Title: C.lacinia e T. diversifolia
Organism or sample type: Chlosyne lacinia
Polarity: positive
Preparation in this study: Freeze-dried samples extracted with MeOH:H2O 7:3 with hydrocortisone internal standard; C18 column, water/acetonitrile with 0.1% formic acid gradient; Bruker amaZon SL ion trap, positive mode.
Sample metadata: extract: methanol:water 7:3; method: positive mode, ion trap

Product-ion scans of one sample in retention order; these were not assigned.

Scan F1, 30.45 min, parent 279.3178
91.1165 2
108.0851 1
149.0978 28
194.0256 4
201.2116 5
205.1711 13
210.9787 1
218.0858 2
219.1204 100
234.1170 2
241.3040 2
242.9300 2

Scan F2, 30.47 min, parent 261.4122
166.9920 20
176.1110 2
188.9917 27
199.1479 25
200.1169 14
205.2408 8
215.1692 100
219.2109 14
242.7742 5
243.1734 55

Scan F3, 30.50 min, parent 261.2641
130.1487 13
158.8982 12
173.1161 7
175.0544 32
184.0532 6
187.1796 18
197.1794 21
199.1787 7
201.1543 21
215.1753 61
217.0542 18
219.9963 19
225.1364 36
243.1489 100
243.9904 4

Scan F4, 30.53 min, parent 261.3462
159.1734 6
163.1461 6
173.2048 84
173.9295 38
175.0827 8
197.1107 4
201.1365 90
215.1392 73
215.2349 8
225.1357 53
237.9908 9
243.2240 100

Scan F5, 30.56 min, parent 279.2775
149.1358 50
194.0741 3
201.1262 28
205.0833 28
219.0947 100
219.2797 22
220.2095 1
223.1481 8
233.1190 15
234.9928 5
236.2421 3
263.3041 3

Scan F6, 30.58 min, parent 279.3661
149.1207 28
173.0858 3
191.2065 4
201.0859 7
204.8857 7
205.1290 15
219.1215 100
220.0853 1
221.1796 6
233.1795 3
237.0227 2
254.0854 3

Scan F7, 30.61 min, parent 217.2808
175.0855 38
176.8676 26
192.7765 100
194.8000 58

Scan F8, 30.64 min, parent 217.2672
81.1757 100
141.3328 8
174.1481 28
199.2300 72
202.2402 16

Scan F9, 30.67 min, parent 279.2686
149.0843 49
193.9909 3
201.1534 26
204.7801 12
205.1078 13
205.2590 4
219.1360 100
220.0857 8
221.1284 9
223.2109 3
261.0216 2

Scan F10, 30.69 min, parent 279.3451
149.1209 26
194.0549 5
201.2064 25
205.1195 19
211.0533 1
219.1162 100
220.1168 4
220.9916 2
223.2442 9
233.1168 7
242.9293 5
260.1793 7

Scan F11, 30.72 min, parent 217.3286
81.1357 100
176.9229 10

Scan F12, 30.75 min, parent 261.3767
161.0262 17
175.1921 35
193.9599 4
197.1171 9
199.1561 39
205.1795 14
215.1460 99
219.2731 22
219.8979 18
225.1772 60
233.2732 11
238.0698 18
243.2036 100
244.1790 11

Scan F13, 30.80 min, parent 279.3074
149.1014 52
201.1246 9
204.2414 4
204.7619 13
205.0640 29
219.1346 100
233.2045 9
237.9924 6
255.8978 7

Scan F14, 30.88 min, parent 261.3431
137.1458 4
163.2107 7
175.1794 44
176.0840 6
187.1164 31
194.0539 11
197.2107 22
201.0856 23
203.1983 58
207.8338 5
215.1210 52
217.1794 47
243.2257 100

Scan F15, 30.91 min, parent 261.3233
171.0848 7
197.2108 15
199.0522 4
201.1479 18
203.1766 3
215.1059 100
225.0858 12
233.1797 24
243.2038 61

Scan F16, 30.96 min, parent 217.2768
161.1476 18
174.8966 12
175.9921 100
176.9291 74
200.2420 42

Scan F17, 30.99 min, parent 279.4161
149.1390 38
159.1620 5
167.1364 3
173.0228 3
195.2100 1
201.1424 14
205.0633 32
219.1284 100
220.1794 4
237.2104 4
261.2014 8
269.1168 3

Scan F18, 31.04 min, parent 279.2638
149.0977 28
179.1483 1
201.1451 11
205.1680 17
219.1198 100
233.2742 3
237.7769 3
242.8984 2

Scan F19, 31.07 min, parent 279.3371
123.1168 3
125.1484 1
149.1199 33
194.0312 1
201.1412 17
204.9008 12
205.1530 2
219.1270 100
219.9919 2
221.0410 3
233.2420 1
242.8359 2
255.9570 5

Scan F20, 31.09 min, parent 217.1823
133.1166 22
149.1169 26
160.1791 19
175.0184 100
175.9296 24

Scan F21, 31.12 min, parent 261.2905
163.1167 23
171.2107 6
173.1481 31
175.1486 32
187.1481 25
196.0546 14
199.0851 11
201.1193 16
215.1426 100
243.2070 98

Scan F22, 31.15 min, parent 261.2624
123.1168 21
165.0541 11
173.1348 50
176.1171 4
179.9922 23
199.1452 3
215.1299 100
216.2108 38
217.0853 23
220.0200 4
243.1354 41

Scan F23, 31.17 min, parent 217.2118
175.0281 76
175.8038 22
176.0561 100
192.8347 5
194.0235 45

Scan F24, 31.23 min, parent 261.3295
137.1481 19
145.1789 8
176.0861 12
185.0233 11
187.2108 29
197.0268 8
197.2304 3
199.1544 11
201.1744 14
203.0852 8
215.2112 77
219.1189 2
233.2578 14
243.2200 100
244.1171 14

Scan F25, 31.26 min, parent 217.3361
81.1206 100

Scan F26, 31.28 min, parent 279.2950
149.1298 74
201.1212 15
204.8996 4
205.1495 4
219.1176 100
223.2097 2
260.2419 8

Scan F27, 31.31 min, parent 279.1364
149.0982 59
194.0069 6
201.1720 19
205.1426 16
205.2567 2
211.0855 6
219.1155 100
223.1171 5
233.1403 16
255.8962 1
261.1767 1

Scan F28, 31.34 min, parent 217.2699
91.0855 34
135.0540 100
174.9290 77
175.8358 33
193.0859 45
206.1167 75

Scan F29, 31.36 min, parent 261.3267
169.2109 23
201.2105 28
215.0979 100
243.1456 98

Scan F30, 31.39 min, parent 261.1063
95.0826 4
149.1785 8
161.0542 9
165.1797 9
185.1482 18
193.1480 21
197.2108 23
199.1478 18
200.9587 4
203.1482 35
215.1883 29
242.1779 16
242.9610 18
243.2256 100

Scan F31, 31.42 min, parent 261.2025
113.1169 11
183.1477 10
197.1464 3
199.1491 9
201.1477 12
202.1641 31
203.1162 6
207.1483 19
215.2420 25
232.1484 11
233.0233 13
243.1534 100

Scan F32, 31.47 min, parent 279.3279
149.1568 51
163.1791 1
191.1708 3
201.1465 10
205.0326 15
205.2262 1
219.1079 100
222.1164 1
223.0879 1
237.9922 2
240.1175 3
251.1164 2
261.1483 3
263.3047 4

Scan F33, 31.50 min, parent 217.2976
81.1796 28
99.2092 12
157.0858 89
176.0544 100
177.0855 90
188.3357 75

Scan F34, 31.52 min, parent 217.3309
81.0666 100
174.1167 22
186.2731 22

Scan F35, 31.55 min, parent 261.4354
145.1170 12
153.0531 5
173.0548 9
187.1478 11
215.1626 46
220.0856 16
225.1484 7
233.1532 18
243.1668 100

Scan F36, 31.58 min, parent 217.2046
150.1792 24
175.0810 100
193.1158 77

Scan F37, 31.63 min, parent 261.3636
165.1172 18
169.1423 4
173.2107 18
183.1739 39
191.0543 20
200.9283 18
201.2134 27
203.1673 87
215.0232 21
215.2600 6
225.0232 11
225.2774 14
243.1491 100

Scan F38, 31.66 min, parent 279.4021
149.1552 44
191.1792 6
193.9920 14
201.0348 29
205.1250 36
219.1280 100
251.2109 5

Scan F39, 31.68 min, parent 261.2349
112.0852 18
173.1563 9
185.1784 4
197.0859 14
215.2002 100
219.1552 47
243.1954 29

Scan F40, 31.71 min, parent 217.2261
81.0852 72
174.9749 57
176.8309 15
188.1488 100
210.2624 29
